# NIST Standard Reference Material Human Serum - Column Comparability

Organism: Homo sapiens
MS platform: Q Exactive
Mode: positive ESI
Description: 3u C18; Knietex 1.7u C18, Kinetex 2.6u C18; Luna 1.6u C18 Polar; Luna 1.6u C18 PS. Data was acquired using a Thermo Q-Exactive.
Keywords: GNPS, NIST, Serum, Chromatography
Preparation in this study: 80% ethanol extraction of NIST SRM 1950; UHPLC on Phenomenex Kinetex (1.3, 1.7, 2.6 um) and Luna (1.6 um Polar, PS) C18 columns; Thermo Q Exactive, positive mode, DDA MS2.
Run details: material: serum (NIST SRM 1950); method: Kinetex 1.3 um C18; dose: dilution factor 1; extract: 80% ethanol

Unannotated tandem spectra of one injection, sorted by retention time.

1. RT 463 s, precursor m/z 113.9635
m/z;rel. int.
71.0293;100
72.9373;7
80.0345;36
90.0007;16
91.0007;14
99.0059;18
100.0058;9
100.0242;5

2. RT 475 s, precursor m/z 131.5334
m/z;rel. int.
87.0040;15
88.0042;100
89.0019;20
97.0094;69
98.0071;15
113.9635;5
115.9639;23
116.9720;5
117.9593;5

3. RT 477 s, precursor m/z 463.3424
m/z;rel. int.
69.0702;29
112.9897;20
184.0730;100
185.9969;23
427.3156;26

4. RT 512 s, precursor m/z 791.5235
m/z;rel. int.
80.0132;5
86.0963;55
145.9911;5
146.9816;37
184.0731;100
185.0760;7
197.1389;5
221.2671;6
341.7097;6
480.5298;7
500.4901;8
540.4764;45
541.4771;9
664.4670;38
723.5408;31

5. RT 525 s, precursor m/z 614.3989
m/z;rel. int.
55.9350;4
72.9374;5
90.9477;6
104.1071;8
151.9768;7
165.9713;4
184.0731;6
229.0677;4
242.0610;4
255.0673;6
275.0728;11
277.0874;10
278.0950;10
291.1033;5
295.0972;8
330.1276;6
332.1423;15
334.1584;100
335.1635;11

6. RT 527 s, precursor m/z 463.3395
m/z;rel. int.
183.0990;100
184.1025;4
239.1617;6
299.0609;4
303.2289;14
463.3381;12

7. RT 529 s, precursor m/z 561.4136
m/z;rel. int.
53.0339;2
95.0854;2
99.1286;2
140.0686;3
240.8724;3
387.2710;3
394.9454;4
542.7531;3
561.4125;100

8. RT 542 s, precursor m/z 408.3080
m/z;rel. int.
81.0186;100
94.0263;38
108.0418;9
122.0576;7
136.0732;9
150.0888;10
164.1046;13
178.1200;16
184.0732;22
192.1357;10
206.1514;11
221.1750;18
236.1619;7
248.1618;7
250.1774;71
251.1810;4
262.2525;5
264.2682;6
266.1722;19

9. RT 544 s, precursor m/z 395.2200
m/z;rel. int.
116.9718;19
116.9844;14
131.0001;11
140.0003;8
143.0001;5
145.0154;19
157.0160;14
158.9948;22
159.0313;5
167.0363;12
170.9950;14
171.0320;4
173.0106;48
174.9899;66
177.0056;40
181.0518;14
184.0732;35
185.0105;13
187.0259;17
189.0053;71
191.0208;18
195.0674;14
199.0264;12
203.0205;21
209.0828;15
213.0421;9
217.0365;10
264.2684;14
313.1656;29
331.1773;100
332.1817;12
349.1887;68
354.1938;9
367.1984;21
372.2061;5

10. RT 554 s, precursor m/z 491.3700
m/z;rel. int.
69.0701;2
211.1303;42
239.1617;4
268.1411;2
269.1467;3
303.2303;4
414.3496;2
416.1760;2
491.3699;100

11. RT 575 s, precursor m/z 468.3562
m/z;rel. int.
59.9158;2
81.0704;3
90.0013;2
117.9188;2
136.8671;3
186.0654;12
305.2821;11
468.3572;100

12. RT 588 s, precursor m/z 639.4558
m/z;rel. int.
95.0853;6
279.2333;5
311.7915;4
359.2159;53
360.2199;4
361.2323;55
362.2370;5
443.5154;4
462.8604;4
480.8116;4
639.4562;100

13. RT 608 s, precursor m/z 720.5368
m/z;rel. int.
147.1048;5
184.0731;90
185.0760;6
604.9796;5
720.5360;100

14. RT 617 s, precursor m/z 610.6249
m/z;rel. int.
281.2940;30
282.2779;87
299.3048;23
309.3250;38
310.3087;100
311.2923;17
327.3369;24
457.1168;4
565.5687;36
566.5680;7

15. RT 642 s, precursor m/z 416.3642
m/z;rel. int.
150.0674;27
151.0752;100
152.0819;9
164.0831;4
177.0908;8
191.1064;30
205.1221;4
416.3645;73

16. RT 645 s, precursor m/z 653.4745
m/z;rel. int.
67.0547;5
88.1019;4
115.8381;4
293.0299;4
317.2086;69
337.2706;6
618.2050;5
653.4752;100

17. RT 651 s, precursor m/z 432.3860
m/z;rel. int.
136.0885;5
164.0832;40
165.0909;100
166.0945;66
167.0966;13
205.1224;9
206.1257;10
432.3869;37

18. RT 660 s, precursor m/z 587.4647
m/z;rel. int.
101.1156;4
113.1309;3
122.1054;3
315.9617;3
348.3184;3
478.1130;3
587.4628;100

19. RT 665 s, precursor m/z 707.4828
m/z;rel. int.
90.9766;4
433.8760;5
497.5810;5
605.6306;5
609.3688;5
639.4962;100
640.5015;21

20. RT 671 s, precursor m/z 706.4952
m/z;rel. int.
57.0703;8
276.9718;4
321.8090;4
323.1115;4
325.0702;4
361.6848;5
383.1409;24
439.2032;54
495.2661;100
496.2706;8
551.3278;46
552.3325;5
607.3892;33
663.4523;20

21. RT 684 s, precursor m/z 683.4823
m/z;rel. int.
58.0403;6
90.9765;12
101.8520;6
500.0330;7
538.0430;7
615.4965;100
616.4954;28

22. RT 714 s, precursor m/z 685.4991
m/z;rel. int.
90.9766;20
114.9081;5
190.1642;5
276.7465;5
453.8950;5
533.2132;7
611.4059;6
617.5112;100
618.5162;20

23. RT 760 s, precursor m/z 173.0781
m/z;rel. int.
59.0607;2
71.0604;1
72.0450;1
100.1119;1
113.0706;2
130.0612;1
173.0785;100

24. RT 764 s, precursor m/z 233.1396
m/z;rel. int.
59.0608;11
83.0603;6
107.0599;7
109.0761;39
110.0712;11
124.0869;49
133.0759;8
134.0705;7
136.0863;5
148.0867;18
149.0707;7
149.0820;8
149.1068;7
150.0654;7
150.0765;11
150.1025;22
151.0984;13
164.1185;6
173.1068;6
174.0888;6
174.1020;45
175.0852;12
175.0985;7
175.1232;7
176.0821;6
188.1182;9
190.0971;22
191.0930;27
191.1297;41
191.1542;5
192.1118;21
192.1260;9
215.0924;5
215.1311;7
216.1128;10
233.1411;100

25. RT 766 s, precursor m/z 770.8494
m/z;rel. int.
90.9765;45
158.9640;52
226.9515;100
362.9262;19
430.9125;7

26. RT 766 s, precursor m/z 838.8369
m/z;rel. int.
90.9765;40
158.9640;47
226.9514;100
294.9372;5
362.9258;19
430.9131;14

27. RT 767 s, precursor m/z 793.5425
m/z;rel. int.
71.0731;6
86.0964;76
146.9816;64
184.0732;30
280.2634;5
502.4966;5
542.4904;100
543.4927;21
666.4832;55
667.4852;11
725.5566;39
726.5607;12

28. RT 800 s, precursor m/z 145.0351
m/z;rel. int.
56.9652;4
62.9294;13
84.9597;90
97.0075;9
102.9702;28
103.9555;6
120.9808;18
121.9660;71
122.0191;100

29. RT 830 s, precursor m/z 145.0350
m/z;rel. int.
84.9597;100
97.0076;9
102.9702;33
120.9808;20
121.9660;21
122.0191;85

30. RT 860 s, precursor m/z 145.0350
m/z;rel. int.
84.9597;100
97.0076;9
102.9702;31
120.9808;20
121.9661;17
122.0192;91
